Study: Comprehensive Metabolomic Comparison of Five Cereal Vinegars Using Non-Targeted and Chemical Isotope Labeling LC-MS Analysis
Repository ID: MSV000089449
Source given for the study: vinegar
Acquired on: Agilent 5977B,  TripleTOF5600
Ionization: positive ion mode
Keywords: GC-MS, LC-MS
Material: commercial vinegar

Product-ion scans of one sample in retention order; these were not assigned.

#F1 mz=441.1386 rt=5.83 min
(177.054,999), (145.028,411), (309.095,253), (249.070,71), (97.029,54),
(176.071,53), (395.177,40), (310.134,35), (306.135,35), (441.144,31),
(195.061,28), (326.189,27), (149.062,24), (106.040,23), (213.118,22),
(117.031,22), (117.036,22), (70.068,21), (423.122,20)

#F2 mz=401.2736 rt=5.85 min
(185.166,999), (72.082,840), (86.098,680), (187.102,605), (189.125,566),
(213.159,521), (159.108,451), (116.072,408), (215.137,318), (70.070,254),
(199.140,245), (383.156,212), (145.033,196), (171.151,184), (258.148,174),
(383.106,170), (286.178,165), (55.058,153), (267.210,142), (251.078,137),
(227.120,130), (208.056,125), (126.091,122), (127.096,98), (240.172,67),
(191.024,60), (177.056,58), (171.140,57), (286.158,55), (144.101,52),
(57.063,49), (56.058,49), (383.182,42), (95.014,42), (69.069,36),
(270.105,36)

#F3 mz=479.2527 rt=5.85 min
(245.113,999), (279.138,696), (479.250,577), (166.055,570), (173.127,351),
(201.123,320), (70.068,255), (207.113,222), (86.098,195), (269.204,161),
(237.064,151), (314.205,120), (461.199,97), (120.083,95), (149.022,69),
(215.136,66), (461.241,65), (433.176,63), (148.062,55), (247.024,47),
(215.144,44), (128.108,43), (156.070,38), (243.139,35), (130.052,34),
(110.070,32), (162.097,29), (364.173,29), (255.121,24), (314.224,20)

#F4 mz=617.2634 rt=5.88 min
(245.114,999), (246.115,901), (617.260,819), (409.180,667), (136.075,253),
(470.224,225), (599.253,181), (408.167,170), (159.113,168), (375.167,143),
(70.067,140), (233.127,106), (201.127,105), (255.120,95), (137.077,92),
(408.193,80), (71.072,67), (148.061,66), (177.065,66), (373.142,57),
(318.207,53), (227.100,52), (227.113,45), (210.102,43), (408.144,40),
(137.093,35), (256.141,32), (149.061,24), (228.102,22), (442.111,21)

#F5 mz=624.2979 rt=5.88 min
(624.301,999), (273.120,428), (216.099,211), (323.175,211), (606.281,200),
(386.194,139), (358.210,138), (177.056,137), (607.262,120), (341.177,109),
(358.192,107), (340.204,86), (239.096,82), (606.245,70), (386.215,68),
(129.069,58), (182.080,58), (409.208,57), (199.065,57), (240.132,57),
(239.160,57), (443.215,51), (143.114,49), (172.100,48), (352.178,46),
(172.071,45), (606.183,45), (184.075,44), (425.194,42), (425.226,42),
(341.194,41), (369.175,39), (255.111,39), (279.151,37), (325.156,37),
(488.207,36)

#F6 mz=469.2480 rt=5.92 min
(229.155,999), (230.157,871), (215.078,391), (70.067,273), (255.109,216),
(129.073,176), (84.044,131), (132.080,57), (212.099,54), (356.104,47),
(320.116,44), (292.095,42), (228.974,37), (209.090,36), (86.098,23),
(71.068,21)

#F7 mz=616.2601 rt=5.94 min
(245.112,999), (408.174,483), (616.258,314), (70.067,125), (136.075,116),
(598.248,67), (227.098,66), (469.207,58), (390.165,52), (233.131,49),
(244.129,46), (181.093,38), (209.095,33), (261.125,28), (570.240,27),
(226.129,23), (261.109,21), (255.119,21)

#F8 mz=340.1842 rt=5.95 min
(227.090,999), (227.105,733), (241.110,661), (294.126,417), (322.179,327),
(70.066,305), (310.153,214), (57.038,138), (121.061,134), (322.138,109)

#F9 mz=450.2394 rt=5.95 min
(450.235,999), (366.202,293), (207.112,264), (353.180,189), (254.113,122),
(432.226,116), (255.137,98), (265.118,93), (396.211,90), (309.176,85),
(253.120,74), (138.054,67), (245.108,66), (237.124,65), (236.104,62),
(174.078,54), (219.076,53), (165.026,52), (432.180,50), (334.136,49),
(150.096,48), (156.067,43), (132.080,41), (307.184,40), (378.197,38),
(178.082,36), (235.111,34), (245.125,33), (283.123,30), (72.082,28),
(414.220,28), (219.104,27), (155.047,26), (297.169,26), (191.081,25),
(404.202,24)

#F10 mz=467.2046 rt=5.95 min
(467.210,999), (203.115,494), (174.093,460), (156.084,371), (144.083,165),
(186.092,148), (335.175,133), (339.139,107), (294.112,100), (449.216,92),
(237.126,89), (286.142,74), (129.075,66), (209.137,63), (70.063,61),
(186.083,59), (306.145,51), (130.068,50), (127.046,49), (187.065,40),
(55.024,32), (420.164,30), (348.168,27), (84.046,27), (302.105,25),
(281.113,24), (86.099,20), (162.078,18), (151.041,18), (127.039,16)

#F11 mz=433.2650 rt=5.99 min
(173.129,999), (201.122,681), (86.098,645), (233.148,629), (170.058,180),
(314.199,122), (301.093,120), (433.267,117), (60.047,67), (199.055,49),
(120.070,47), (120.076,47), (256.140,41), (128.105,39), (215.140,38),
(214.118,38), (199.179,37), (415.176,35), (177.094,34), (144.078,31),
(314.215,31), (129.066,29), (284.144,29), (256.125,28), (58.068,26)

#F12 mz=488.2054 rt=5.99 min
(244.098,999), (245.095,445), (245.127,147), (217.130,144), (244.129,134),
(341.172,120), (120.079,103), (103.054,91), (70.067,78), (341.191,75),
(131.054,61), (285.180,55), (245.178,51), (108.040,51), (213.094,48),
(213.121,48), (96.045,40), (150.090,40), (86.099,38), (193.004,34),
(167.052,32), (147.085,30), (72.078,28), (260.090,26), (214.127,24)

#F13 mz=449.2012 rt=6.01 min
(403.205,999), (86.099,636), (128.070,402), (165.055,274), (245.180,223),
(136.075,221), (431.222,197), (72.082,161), (431.141,148), (367.059,136),
(292.151,121), (253.086,113), (235.078,109), (215.139,104), (290.087,81),
(70.066,79), (277.114,79), (290.123,61), (334.140,43), (69.074,39)

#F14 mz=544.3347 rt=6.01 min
(245.185,999), (86.098,254), (244.092,164), (500.228,88), (199.182,46),
(544.342,46), (132.107,38), (245.107,36), (330.069,36), (255.151,31),
(245.094,31), (526.214,30)

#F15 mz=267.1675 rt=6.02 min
(154.081,999), (150.050,789), (221.123,718), (95.062,628), (131.000,553),
(131.065,553), (72.084,547), (77.042,283), (207.092,232), (69.072,201),
(149.053,197), (98.982,160)

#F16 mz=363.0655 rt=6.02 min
(317.058,999), (363.061,367), (345.114,286), (136.075,269), (350.191,216),
(274.007,204), (235.142,189), (154.086,172), (253.130,171), (70.067,155),
(110.075,145), (211.013,145), (72.080,144), (156.076,125), (162.981,118),
(91.058,95), (234.048,94), (169.071,80), (350.148,58), (350.174,58),
(126.089,52), (201.103,44), (178.980,41), (156.069,38), (82.068,28),
(274.048,25), (67.055,25), (201.020,22), (185.059,21), (180.086,21)

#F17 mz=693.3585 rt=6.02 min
(244.128,999), (450.232,888), (693.352,728), (183.149,467), (422.244,264),
(147.074,234), (393.183,186), (353.177,186), (213.159,159), (394.240,157),
(337.142,118), (227.110,112), (449.224,105), (240.092,77), (323.161,71),
(254.107,71), (454.261,63), (454.283,63), (394.225,59), (393.155,59),
(351.203,56), (184.116,54), (307.172,52), (675.335,51), (245.073,46),
(212.107,43), (70.064,41), (309.158,35), (299.102,34), (185.172,27),
(185.157,27)

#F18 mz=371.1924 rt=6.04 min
(266.998,999), (84.046,987), (250.968,655), (129.066,616), (240.100,394),
(243.135,391), (86.098,343), (355.070,322), (197.127,305), (132.101,271),
(73.048,257), (248.991,234), (212.100,233), (281.052,215), (195.077,213),
(223.072,137), (167.081,115), (222.932,114), (265.022,111), (354.169,107),
(308.158,91), (178.966,62), (242.158,57), (225.125,56), (206.989,50),
(207.031,50), (133.014,46), (56.052,42), (149.041,36), (242.151,34),
(190.992,34), (83.062,31), (141.062,29), (256.168,27), (179.003,26),
(229.153,25)

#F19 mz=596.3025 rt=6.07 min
(372.183,999), (596.295,801), (352.151,326), (226.118,300), (257.123,237),
(372.201,134), (497.102,116), (223.072,104), (578.267,83), (241.088,81),
(240.105,81), (129.064,79), (177.049,69), (363.081,66), (115.086,56),
(70.071,51), (70.065,44), (198.113,24), (198.127,24)

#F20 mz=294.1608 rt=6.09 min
(294.163,999), (190.125,223), (276.161,166), (250.146,79), (249.112,79),
(120.079,75), (223.100,74), (189.107,69), (84.045,63), (208.129,54),
(72.084,53), (86.101,46), (147.087,45), (266.127,41), (266.148,41),
(70.070,31), (147.069,30), (92.054,24), (181.074,17), (103.050,13),
(91.060,12)

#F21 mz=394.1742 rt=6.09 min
(185.165,999), (86.098,863), (72.083,300), (213.162,297), (394.178,248),
(281.093,231), (182.080,149), (136.074,113), (281.143,98), (120.086,78),
(165.055,72), (69.072,62), (147.037,56), (295.165,48), (264.068,41),
(263.061,41), (376.079,40), (91.053,39), (123.044,37), (317.041,36),
(119.051,33), (84.045,28), (148.055,25), (232.091,23), (129.078,23),
(126.956,23), (105.074,21), (55.054,21)

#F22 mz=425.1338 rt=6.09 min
(425.133,999), (213.124,280), (395.117,190), (341.147,113), (407.131,96),
(389.173,76), (377.105,70), (290.070,65), (407.175,60), (263.136,58),
(349.125,57), (154.985,57), (70.068,54), (264.128,54), (363.127,49),
(266.019,44), (246.105,40), (301.104,40), (235.091,39), (248.094,36),
(337.087,35), (341.163,33), (247.093,30), (86.095,29), (367.094,27),
(302.111,27), (293.093,26), (116.066,26), (277.098,26), (275.117,25),
(174.085,25), (348.118,24), (171.080,23), (407.225,23), (326.151,23),
(223.089,23)

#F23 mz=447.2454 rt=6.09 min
(447.245,999), (173.129,943), (247.123,644), (201.123,381), (350.213,311),
(343.006,284), (147.068,280), (86.096,273), (219.100,152), (330.162,140),
(314.207,136), (138.058,135), (145.030,123), (232.104,117), (213.122,112),
(211.137,112), (86.103,95), (326.989,93), (128.111,87), (233.005,78),
(225.011,77), (217.083,75), (211.086,74), (195.000,72), (188.092,70),
(136.993,60), (419.272,52), (233.016,39), (213.135,37), (177.059,34),
(117.033,28), (69.070,21)

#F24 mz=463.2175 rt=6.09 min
(279.136,999), (463.212,662), (70.068,492), (342.023,228), (185.108,168),
(350.182,165), (245.104,138), (299.168,122), (86.099,115), (241.103,110),
(335.161,97), (136.078,82), (245.187,55), (245.129,55), (221.085,52),
(116.076,38), (255.023,28), (187.105,24), (177.057,23)

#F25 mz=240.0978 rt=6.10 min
(196.105,999), (207.101,924), (193.102,793), (224.115,747), (222.055,742),
(225.118,589), (222.044,585), (107.053,553), (167.075,553), (196.119,450),
(168.083,416), (207.030,411), (84.049,392), (154.065,354), (136.076,333),
(224.101,320), (115.044,306), (194.080,298), (194.054,298), (168.070,277),
(166.053,276), (56.968,269), (152.063,264), (122.033,236), (120.049,234),
(65.042,230), (115.058,230), (92.060,205), (198.130,201), (120.084,156),
(87.045,133), (84.046,131), (69.037,119), (66.051,116), (110.071,75)

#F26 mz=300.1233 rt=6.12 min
(237.091,999), (191.086,686), (219.082,466), (182.056,352), (162.056,351),
(131.069,306), (254.114,306), (189.067,283), (146.060,278), (167.085,278),
(165.067,266), (159.061,251), (197.078,237), (268.007,226), (130.064,200),
(132.046,194), (163.062,185), (223.075,183), (152.059,170), (158.066,164),
(178.076,164), (226.101,161), (166.083,138), (254.101,134), (176.057,132),
(86.099,128), (168.068,119), (110.055,113), (91.053,102), (251.991,97),
(106.066,95), (151.034,94), (145.057,92), (208.022,89), (201.069,87),
(105.050,86)

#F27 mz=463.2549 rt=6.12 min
(279.134,999), (245.106,817), (279.122,549), (70.066,453), (167.080,235),
(157.127,227), (463.258,171), (277.156,151), (233.135,139), (195.002,127),
(341.006,126), (313.145,120), (170.069,118), (136.074,106), (182.076,92),
(164.107,87), (148.080,83), (147.063,83), (86.092,74), (245.189,71),
(241.100,70), (213.127,66), (182.090,61), (279.155,57), (269.069,37),
(263.137,37), (187.101,31), (110.071,24), (86.100,21), (84.043,21)

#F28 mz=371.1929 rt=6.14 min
(266.998,999), (84.046,702), (129.065,488), (250.968,450), (240.098,361),
(243.134,289), (355.071,269), (73.049,252), (86.097,236), (195.077,217),
(212.103,208), (197.127,201), (281.054,164), (132.100,155), (248.987,138),
(223.065,109), (167.081,92), (308.160,80), (242.148,71), (265.022,60),
(205.018,50), (222.932,48), (178.964,43), (354.184,43), (147.063,39),
(207.031,37), (354.160,37), (149.044,36), (353.170,32), (111.042,32),
(101.060,30), (251.099,29), (179.003,29), (285.000,27), (116.070,27),
(268.974,25)

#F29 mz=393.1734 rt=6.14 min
(280.089,999), (393.178,694), (261.121,142), (149.023,125), (244.094,114),
(151.029,84), (188.079,80), (234.075,75), (150.027,72), (144.077,70),
(233.164,60), (198.088,55), (120.082,54), (184.072,53), (183.093,53),
(170.102,51), (301.123,51), (167.074,50), (296.164,50), (262.089,47),
(261.178,47), (243.120,46), (231.105,45), (72.083,41), (183.073,40),
(166.053,38), (301.099,34), (229.094,30), (226.120,29), (199.077,28),
(86.101,27), (70.068,25), (155.075,24), (188.105,20)

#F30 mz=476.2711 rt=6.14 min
(173.128,999), (86.099,987), (201.126,863), (276.155,832), (296.189,604),
(430.077,253), (163.072,234), (183.111,206), (430.128,190), (365.225,175),
(144.085,165), (281.087,154), (145.082,147), (440.236,128), (70.068,128),
(314.113,108), (120.075,67), (379.178,59), (369.204,59), (74.061,53),
(181.100,41)

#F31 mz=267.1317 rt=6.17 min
(267.128,999), (154.042,267), (142.082,243), (56.971,137), (154.056,99),
(207.037,98), (149.064,83), (104.993,70), (70.070,57), (120.078,50),
(91.055,43)

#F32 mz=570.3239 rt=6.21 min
(244.129,999), (570.321,240), (214.118,170), (147.077,154), (357.215,113),
(227.104,78), (70.067,55), (130.055,49), (169.097,46), (72.083,34),
(197.096,30), (282.190,25), (310.171,24), (186.125,21)

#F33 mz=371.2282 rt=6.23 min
(266.997,999), (250.965,511), (73.048,307), (355.067,273), (248.986,180),
(281.052,173), (178.086,167), (265.023,144), (161.060,100), (129.057,89),
(222.935,77), (207.032,76), (86.097,68), (268.968,67), (191.001,58),
(111.043,57), (133.016,55), (144.102,38), (243.131,38), (229.157,37),
(206.991,37), (339.036,36), (149.046,36), (116.071,36), (285.012,35),
(70.069,33), (178.964,33), (176.070,33), (285.004,29), (83.049,27),
(308.147,26), (101.061,25), (115.087,24), (84.043,24), (353.179,23),
(205.011,23)

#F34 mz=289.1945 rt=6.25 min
(129.103,999), (72.083,909), (130.105,691), (73.086,594), (86.098,205),
(157.096,164), (132.105,135), (129.017,119), (175.059,115), (157.041,109),
(167.061,101), (56.061,98), (87.099,89), (139.034,87), (55.060,84),
(168.086,79), (127.036,69), (158.104,66), (230.103,53), (55.056,52),
(133.099,50), (158.092,44), (110.978,37), (179.074,35), (157.084,33),
(212.098,25), (85.024,24), (84.081,24), (182.090,24), (167.081,23),
(141.046,21)

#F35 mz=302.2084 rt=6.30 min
(72.083,999), (143.118,796), (171.112,163), (55.058,134), (86.098,119),
(231.167,55), (132.102,54), (203.139,32), (100.075,23), (157.130,21)

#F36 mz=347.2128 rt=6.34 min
(197.106,999), (215.119,667), (195.090,387), (171.113,362), (230.121,360),
(145.103,333), (144.095,285), (255.044,252), (231.118,240), (143.120,236),
(72.078,235), (329.167,215), (311.177,209), (213.091,173), (171.099,155),
(170.105,155), (88.044,148), (55.061,147), (145.048,143), (141.097,141),
(73.086,135), (70.073,132), (215.106,116), (214.107,116), (202.122,112),
(86.098,110), (186.126,108), (182.094,107), (167.079,102), (166.086,102),
(165.073,102), (284.184,67), (214.120,58), (187.118,54), (184.117,54),
(181.079,53)

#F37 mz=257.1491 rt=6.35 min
(70.066,999), (72.086,631), (116.067,538), (114.090,366), (55.057,261),
(57.067,166), (211.083,107), (105.069,100), (183.098,99), (116.080,79),
(55.063,54), (91.053,47)

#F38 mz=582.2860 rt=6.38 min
(467.229,999), (240.100,738), (353.187,490), (468.212,454), (422.209,372),
(565.249,344), (325.178,300), (213.086,296), (212.104,264), (129.065,263),
(308.161,178), (196.056,162), (450.202,154), (228.139,153), (422.185,149),
(86.096,148), (565.291,138), (196.069,132), (468.232,125), (171.074,123),
(246.113,114), (195.071,111), (467.206,94), (230.110,88), (326.184,78),
(84.043,66), (228.129,66), (225.122,65), (200.136,61), (70.067,55),
(304.119,51), (439.217,46), (221.038,43), (183.106,39), (116.070,23),
(230.128,22)

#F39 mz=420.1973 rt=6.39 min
(162.076,999), (275.163,758), (189.089,455), (303.160,443), (420.202,440),
(261.153,391), (235.093,351), (116.068,316), (144.068,306), (270.109,293),
(162.094,292), (149.023,280), (275.151,253), (225.160,229), (289.124,173),
(198.092,143), (137.064,119), (86.061,118), (86.098,118), (201.096,108),
(303.145,89), (257.149,82), (240.014,79), (239.136,79), (187.148,70),
(164.074,65), (158.115,64), (150.021,62), (130.048,58), (402.161,51),
(384.133,50), (231.129,39), (217.071,38), (201.110,36), (191.056,35),
(171.078,33)

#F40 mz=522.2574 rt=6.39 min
(280.136,999), (279.134,499), (164.112,268), (486.208,263), (438.213,250),
(70.067,236), (389.182,236), (245.126,234), (136.074,139), (230.132,136),
(127.042,135), (217.130,88), (86.094,83), (468.273,65), (353.153,56),
(242.143,46), (132.109,34)
